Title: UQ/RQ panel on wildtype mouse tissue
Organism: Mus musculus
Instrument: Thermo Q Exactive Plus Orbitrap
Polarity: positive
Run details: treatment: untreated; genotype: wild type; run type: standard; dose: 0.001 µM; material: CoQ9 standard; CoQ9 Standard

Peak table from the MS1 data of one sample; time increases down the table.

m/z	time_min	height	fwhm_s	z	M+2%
860.7	4.61	1.4e4	11	-	-
966.7	4.61	1.1e4	22	-	-
662.6	4.62	5.1e4	5	-	-
727.6	4.62	1.8e4	27	-	-
844.7	4.62	1.4e4	17	-	-
676.6	4.62	1.2e4	6	-	-
607.6	4.62	1.2e4	10	-	-
601.6	4.62	1.2e4	2	-	-
633.6	4.62	1.1e4	6	-	-
667.6	4.62	1.1e4	4	-	-
720.6	4.63	3.6e4	6	1	-
778.7	4.63	3.1e4	6	-	-
816.6	4.63	2.8e4	6	1	-
864.7	4.63	2.7e4	10	-	-
688.6	4.63	2.5e4	5	-	-
880.7	4.63	2.1e4	9	-	-
714.6	4.63	2.1e4	7	-	-
902.7	4.63	2.1e4	10	-	-
650.6	4.63	1.8e4	12	-	-
790.7	4.63	1.5e4	2	-	-
669.5	4.63	1.2e4	4	-	-
656.5	4.63	1.2e4	6	-	-
618.6	4.64	5.9e4	5	1	-
686.5	4.64	3.9e4	4	1	-
822.7	4.64	2.6e4	3	1	-
813.6	4.64	2.5e4	7	-	-
729.6	4.64	1.8e4	6	-	-
728.6	4.64	1.8e4	4	-	-
643.5	4.64	1.2e4	6	-	-
748.7	4.64	1.1e4	9	-	-
607.4	4.65	7.1e4	2	-	-
620.4	4.65	5.8e4	52	1	-
719.5	4.65	2.1e4	7	-	-
746.7	4.65	2.1e4	4	1	-
890.7	4.65	2.1e4	6	-	-
842.7	4.65	1.9e4	9	-	-
631.6	4.65	1.7e4	8	-	-
804.7	4.65	1.4e4	6	-	-
982.8	4.65	9.6e3	3	-	-
916.7	4.66	5.8e4	7	-	-
778.7	4.66	4.3e4	4	1	-
857.7	4.66	3.1e4	25	-	-
644.6	4.66	2.9e4	6	1	-
628.5	4.66	2.7e4	9	-	-
820.7	4.66	2.3e4	4	-	-
629.6	4.66	2.3e4	7	-	-
668.6	4.66	1.1e4	2	-	-
604.5	4.67	2.8e4	8	-	-
791.6	4.67	2.2e4	12	-	-
799.6	4.67	2.1e4	4	-	-
657.5	4.67	2.0e4	6	-	-
965.7	4.67	1.8e4	33	-	-
639.4	4.67	1.5e4	28	-	-
759.5	4.67	1.5e4	5	-	-
744.6	4.67	1.3e4	2	-	-
900.7	4.67	1.3e4	3	-	-
633.6	4.67	1.3e4	2	-	-
872.7	4.68	5.0e4	4	1	-
717.4	4.68	5.0e4	2	-	-
766.5	4.68	4.2e4	11	1	-
676.6	4.68	3.6e4	5	1	-
929.7	4.68	2.7e4	27	-	-
645.4	4.68	2.6e4	4	1	-
842.6	4.68	2.4e4	4	-	-
839.6	4.68	2.4e4	4	1	-
748.5	4.68	2.2e4	9	-	-
821.6	4.68	2.1e4	7	-	-
781.6	4.68	1.6e4	10	-	-
760.6	4.69	4.7e4	23	-	-
787.6	4.69	4.5e4	31	-	-
662.4	4.69	3.3e4	5	-	-
926.7	4.69	2.8e4	37	-	-
858.7	4.69	2.5e4	44	-	-
877.7	4.69	2.2e4	6	-	-
934.7	4.70	6.7e4	10	-	-
767.4	4.70	6.6e4	4	1	-
765.4	4.70	4.4e4	4	-	-
721.5	4.70	4.3e4	7	-	-
785.5	4.70	4.1e4	4	-	-
633.4	4.70	3.4e4	4	-	-
813.6	4.70	3.1e4	3	-	-
670.4	4.70	3.1e4	7	1	-
980.8	4.70	2.4e4	5	1	-
850.4	4.70	2.3e4	5	1	-
619.4	4.70	2.1e4	47	-	-
904.7	4.70	2.0e4	7	-	-
845.5	4.70	1.9e4	10	-	-
851.4	4.70	1.8e4	5	-	-
743.6	4.70	1.7e4	4	-	-
827.6	4.70	1.7e4	13	-	-
782.6	4.70	1.6e4	9	-	-
648.4	4.71	6.4e4	4	1	-
786.6	4.71	5.5e4	31	-	-
819.6	4.71	3.9e4	5	1	-
943.7	4.71	3.7e4	9	-	-
756.4	4.71	3.2e4	4	1	-
685.2	4.71	3.2e4	2	-	-
757.3	4.71	3.1e4	4	1	-
812.6	4.71	2.7e4	4	-	-
960.2	4.71	2.5e4	2	-	-
